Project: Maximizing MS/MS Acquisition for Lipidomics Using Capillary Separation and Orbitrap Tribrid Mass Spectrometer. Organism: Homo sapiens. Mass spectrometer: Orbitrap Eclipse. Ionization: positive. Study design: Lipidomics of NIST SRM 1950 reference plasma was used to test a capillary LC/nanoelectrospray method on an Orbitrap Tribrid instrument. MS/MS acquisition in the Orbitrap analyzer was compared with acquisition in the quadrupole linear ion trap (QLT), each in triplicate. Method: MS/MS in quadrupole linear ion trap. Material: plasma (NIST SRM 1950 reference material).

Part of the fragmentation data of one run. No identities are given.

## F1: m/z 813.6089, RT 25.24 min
86.0900=8
125.0330=4
184.1100=100
185.0791=34
186.0730=28
187.0771=4

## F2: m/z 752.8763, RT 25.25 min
87.0130=55
88.8960=100
89.9501=4
100.9520=10
101.9790=4
105.0150=10
106.1060=5
106.9950=13
125.8420=39
185.8860=7
464.3830=24
482.3360=50
511.4440=19

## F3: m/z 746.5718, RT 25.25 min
86.0440=5
146.9500=21
184.0130=100
185.0941=25
186.0300=9
286.2461=29
286.9580=5
287.3351=94
287.9440=4
288.3560=89
602.5870=8
624.5610=30

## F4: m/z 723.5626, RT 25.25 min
184.0980=100
185.0041=28
186.0371=34
324.0271=4
365.0800=3
467.5050=3
485.9150=5
667.2120=3

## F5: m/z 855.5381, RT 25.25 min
86.0650=25
184.1720=17
242.0400=15
242.8870=26
281.7951=9
286.0870=9
287.1320=25
464.3120=33
465.3741=19
483.2451=26
511.3570=100
512.3781=19
539.1970=15
810.5750=16

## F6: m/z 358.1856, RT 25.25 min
56.9360=9
73.0010=100
74.0161=13
74.9520=16
91.0130=59
93.0380=15
97.1310=12
135.0650=8
269.0170=12
270.9080=15
283.3280=16
284.9011=29
286.9070=96
287.2790=41

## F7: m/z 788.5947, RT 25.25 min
87.1200=3
184.1100=100
185.0860=47
186.0540=47
187.0551=12

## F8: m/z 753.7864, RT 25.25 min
85.8750=7
86.9220=32
88.0310=54
88.9500=100
99.0800=35
99.9900=48
104.9980=11
106.0110=7
107.0590=12
126.8710=31
128.0850=25
464.3240=23
482.3680=47
511.4571=14

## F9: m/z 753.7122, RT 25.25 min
105.0890=4
106.9040=4
127.1260=5
128.0490=7
183.2270=32
183.8390=100
185.9950=7
465.3330=4
482.3610=7
483.3930=9
512.4660=4
571.6150=6

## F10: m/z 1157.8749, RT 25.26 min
86.0550=56
104.0990=11
125.0590=17
162.9160=14
184.0051=59
198.1320=12
364.0321=9
464.2950=53
464.7591=12
465.2700=14
483.2681=18
511.4460=100
512.4050=22
570.5750=15

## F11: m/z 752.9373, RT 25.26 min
87.0750=22
104.8550=7
183.8970=100
482.3900=5

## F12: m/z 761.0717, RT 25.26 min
90.9790=4
166.9681=5
183.9920=100
185.0991=30
185.9630=6
228.9561=5
300.1290=5
301.2010=6
354.9100=5
355.9420=5
360.7930=6
361.1901=5
416.8500=4
446.6980=4
